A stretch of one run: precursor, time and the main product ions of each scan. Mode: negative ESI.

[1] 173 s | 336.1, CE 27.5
256.0, 100; 257.1, 18

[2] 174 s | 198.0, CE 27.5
180.9, 100

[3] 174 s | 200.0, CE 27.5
181.9, 23; 182.9, 100

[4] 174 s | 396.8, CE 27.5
181.1, 3; 198.0, 100

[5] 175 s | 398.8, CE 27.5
198.0, 100; 199.0, 70; 200.0, 14

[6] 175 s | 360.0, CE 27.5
198.1, 24; 240.2, 2; 270.0, 100; 282.1, 2; 300.1, 5; 312.1, 51; 342.0, 5

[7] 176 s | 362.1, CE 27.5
198.1, 7; 199.1, 10; 200.1, 26; 242.1, 3; 270.0, 19; 271.1, 68; 272.1, 100; 284.2, 2; 301.1, 3; 302.0, 6; 312.2, 6; 313.1, 35; 314.1, 66; 343.0, 5; 344.1, 5

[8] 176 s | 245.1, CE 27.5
201.1, 100

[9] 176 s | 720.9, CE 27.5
270.0, 23; 294.0, 3; 312.1, 10; 360.0, 100

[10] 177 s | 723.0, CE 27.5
270.0, 23; 271.0, 6; 294.1, 2; 312.0, 8; 313.0, 3; 360.0, 100; 361.0, 39; 362.2, 2

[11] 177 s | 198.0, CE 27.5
165.0, 2; 181.0, 100

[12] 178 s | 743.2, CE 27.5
269.9, 6; 292.2, 5; 312.2, 2; 351.6, 2; 360.1, 6; 419.1, 3; 491.1, 6; 563.0, 20; 581.0, 46; 582.1, 7; 653.1, 100; 654.1, 12

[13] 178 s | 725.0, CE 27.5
242.1, 2; 269.9, 25; 270.9, 11; 272.0, 28; 273.0, 10; 295.6, 3; 297.0, 2; 312.0, 14; 313.2, 5; 314.0, 13; 315.1, 3; 343.3, 3; 360.0, 98; 361.1, 72; 362.1, 100; 363.1, 53; 633.2, 4; 634.6, 3; 659.7, 2; 676.5, 3; 682.3, 2; 704.4, 4; 711.0, 4

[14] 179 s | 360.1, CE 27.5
198.1, 22; 270.0, 100; 282.1, 3; 300.0, 6; 312.0, 36; 324.0, 7; 342.1, 6

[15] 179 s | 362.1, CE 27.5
198.0, 6; 199.0, 8; 200.0, 28; 242.2, 2; 270.0, 19; 271.2, 69; 272.0, 100; 284.0, 3; 301.1, 4; 302.1, 8; 312.2, 4; 313.1, 27; 314.0, 46; 325.0, 5; 326.2, 8; 343.0, 9; 344.1, 9

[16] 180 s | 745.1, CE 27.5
270.0, 4; 292.0, 5; 294.0, 3; 360.2, 3; 368.2, 13; 369.1, 4; 383.4, 3; 384.3, 3; 421.1, 4; 456.1, 2; 486.1, 4; 492.0, 4; 493.1, 5; 545.7, 7; 563.4, 3; 564.4, 11; 565.1, 18; 581.1, 3; 582.3, 22; 583.2, 34; 611.5, 2; 633.3, 3; 634.2, 3; 652.9, 5; 654.1, 60; 655.2, 100; 732.4, 4; 736.6, 3

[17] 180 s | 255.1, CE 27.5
211.2, 3; 212.1, 31; 213.2, 4; 240.0, 100; 241.1, 12; 255.1, 11

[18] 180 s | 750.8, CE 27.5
255.1, 39; 375.1, 100

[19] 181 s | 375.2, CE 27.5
241.0, 4; 255.0, 100

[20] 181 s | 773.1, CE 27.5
397.1, 23; 457.2, 8; 533.2, 13; 535.3, 5; 593.0, 3; 653.1, 100; 655.2, 4; 713.1, 2

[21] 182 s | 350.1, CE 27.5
306.1, 100; 307.1, 3; 332.1, 3

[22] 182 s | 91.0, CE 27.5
59.0, 7; 71.0, 9; 89.0, 4; 90.9, 100

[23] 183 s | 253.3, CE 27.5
74.0, 8; 112.9, 9; 131.0, 100; 132.1, 6; 168.0, 2; 178.1, 19; 179.1, 4; 197.9, 3; 205.1, 2; 209.0, 55; 210.2, 9; 233.2, 2; 233.9, 3; 234.9, 12; 236.2, 3; 253.1, 6

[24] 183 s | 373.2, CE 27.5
241.1, 100; 243.0, 3; 255.2, 96; 257.0, 49; 258.1, 6; 283.0, 17; 285.1, 3; 328.5, 3; 343.2, 3; 354.1, 3; 355.0, 9; 356.1, 3; 357.0, 2

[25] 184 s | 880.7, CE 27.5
821.1, 4; 836.2, 17; 837.1, 10; 843.2, 11; 844.0, 2; 848.9, 2; 849.6, 3; 858.1, 100; 858.9, 24; 859.6, 7; 865.1, 18; 866.0, 6

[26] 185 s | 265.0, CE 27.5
152.0, 4; 194.0, 100; 195.0, 10; 205.9, 12; 223.1, 4; 237.0, 3

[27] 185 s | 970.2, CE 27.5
349.1, 4; 737.2, 18; 738.1, 5; 746.3, 9; 768.0, 4; 776.8, 2; 777.4, 7; 785.8, 18; 786.5, 32; 888.4, 2; 917.1, 5; 925.8, 3; 947.4, 2; 952.3, 100; 953.1, 32; 954.0, 3; 961.1, 3

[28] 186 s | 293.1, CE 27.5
213.1, 3; 249.0, 100; 250.0, 14

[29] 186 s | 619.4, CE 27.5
208.1, 16; 209.2, 3; 211.1, 19; 226.1, 25; 243.2, 3; 264.3, 4; 300.3, 6; 308.1, 3; 335.1, 3; 340.3, 5; 357.2, 6; 409.3, 14; 410.4, 4; 415.3, 2; 448.3, 10; 454.1, 8; 460.6, 3; 504.3, 18; 505.4, 11; 517.2, 3; 557.4, 3; 575.4, 100; 576.4, 41; 584.2, 3; 600.0, 4; 601.2, 12; 602.1, 4; 602.8, 3

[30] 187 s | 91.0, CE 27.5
59.0, 6; 71.0, 8; 88.9, 3; 91.0, 100

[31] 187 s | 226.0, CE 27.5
125.1, 2; 181.0, 100; 182.0, 37; 183.1, 3

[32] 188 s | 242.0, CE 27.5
225.0, 100

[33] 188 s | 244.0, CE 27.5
225.9, 6; 227.1, 100

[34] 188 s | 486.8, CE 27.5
225.0, 7; 227.0, 5; 241.9, 100; 243.1, 14; 243.9, 85

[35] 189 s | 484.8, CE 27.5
225.0, 4; 241.9, 100

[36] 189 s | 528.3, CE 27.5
300.1, 3; 334.2, 31; 335.2, 5; 366.1, 100; 367.2, 14; 390.0, 4; 508.9, 10; 510.4, 5

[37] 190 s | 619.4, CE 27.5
208.2, 19; 209.2, 3; 211.1, 24; 226.1, 26; 227.1, 3; 264.1, 7; 310.3, 3; 365.3, 5; 373.1, 3; 374.1, 2; 375.2, 9; 409.2, 15; 410.3, 4; 504.3, 10; 505.4, 2; 575.4, 100; 576.4, 39; 599.9, 3; 601.2, 8

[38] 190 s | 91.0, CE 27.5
58.9, 7; 71.0, 8; 75.0, 1; 88.9, 3; 90.9, 100

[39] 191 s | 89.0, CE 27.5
88.1, 4; 88.9, 100

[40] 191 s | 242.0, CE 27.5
197.1, 3; 224.9, 100; 225.9, 8

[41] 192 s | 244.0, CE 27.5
199.1, 3; 225.0, 6; 226.0, 8; 226.9, 100; 227.9, 11

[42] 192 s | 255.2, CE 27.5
142.0, 10; 142.9, 4; 163.9, 10; 165.0, 7; 168.1, 12; 183.0, 5; 192.3, 14; 194.2, 5; 196.1, 8; 209.2, 7; 210.2, 18; 211.1, 100; 212.1, 47; 213.1, 7; 214.1, 4; 222.9, 9; 223.6, 5; 224.8, 8; 226.1, 20; 227.1, 17; 228.2, 14; 235.9, 9; 236.9, 80; 238.2, 39; 240.0, 61; 241.0, 33; 247.7, 7; 255.2, 64

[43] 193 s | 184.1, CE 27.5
57.0, 24; 69.0, 17; 70.9, 3; 89.0, 67; 92.0, 7; 96.9, 9; 99.0, 4; 101.0, 18; 103.1, 5; 105.0, 4; 109.3, 4; 111.0, 7; 122.9, 7; 124.0, 6; 129.2, 4; 139.1, 100; 140.0, 26; 141.0, 32; 142.2, 3; 147.2, 5; 150.9, 3; 153.1, 11; 156.9, 4; 165.0, 92; 165.9, 13; 167.0, 5; 168.0, 3; 184.0, 4

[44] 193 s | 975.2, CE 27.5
770.3, 2; 814.4, 2; 865.1, 2; 886.0, 2; 887.1, 3; 909.0, 7; 915.6, 7; 924.8, 2; 930.4, 16; 931.3, 28; 937.4, 11; 938.4, 14; 943.4, 25; 944.4, 8; 945.1, 2; 952.4, 59; 953.2, 100; 954.1, 18; 956.1, 14; 957.1, 20; 957.9, 3; 959.7, 27; 960.6, 8; 961.2, 2; 964.9, 10; 965.8, 7

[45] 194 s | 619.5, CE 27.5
208.1, 14; 211.0, 14; 226.1, 26; 264.3, 3; 365.5, 2; 409.4, 8; 410.3, 7; 460.4, 3; 503.9, 4; 504.5, 12; 505.4, 2; 557.7, 3; 574.2, 6; 575.4, 100; 576.4, 29; 578.6, 2; 588.2, 3; 588.9, 6; 598.5, 5; 601.1, 13; 602.3, 8; 603.5, 3

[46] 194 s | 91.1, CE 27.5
59.0, 8; 71.0, 11; 88.9, 3; 90.9, 100

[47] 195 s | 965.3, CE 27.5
941.2, 12; 941.9, 11; 947.2, 3; 950.3, 100; 951.1, 23; 951.7, 2

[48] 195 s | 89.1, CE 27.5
88.0, 13; 88.9, 100

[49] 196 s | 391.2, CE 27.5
229.2, 5; 267.3, 3; 271.2, 11; 301.2, 100; 313.2, 4; 330.5, 2; 331.2, 27; 355.3, 4; 373.2, 10; 374.1, 3

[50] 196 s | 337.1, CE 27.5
293.1, 100; 294.1, 12

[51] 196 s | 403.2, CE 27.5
302.2, 3; 322.1, 6; 359.2, 100; 360.3, 16; 385.2, 5

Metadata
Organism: Rattus norvegicus
Mass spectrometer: Thermo Q Exactive Orbitrap
Study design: Study of cerebral metabolite pools in rat brain after acute cocaine injection and after withdrawal following repeated cocaine, compared with controls.
Method: negative mode, reversed phase C18-PFP
Material: brain tissue
This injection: chromatography: Reversed phase; ACE Excel 2 C18-PFP (100 x 2.1mm, 2um)
Study: Cocaine administration and withdrawal
Accession: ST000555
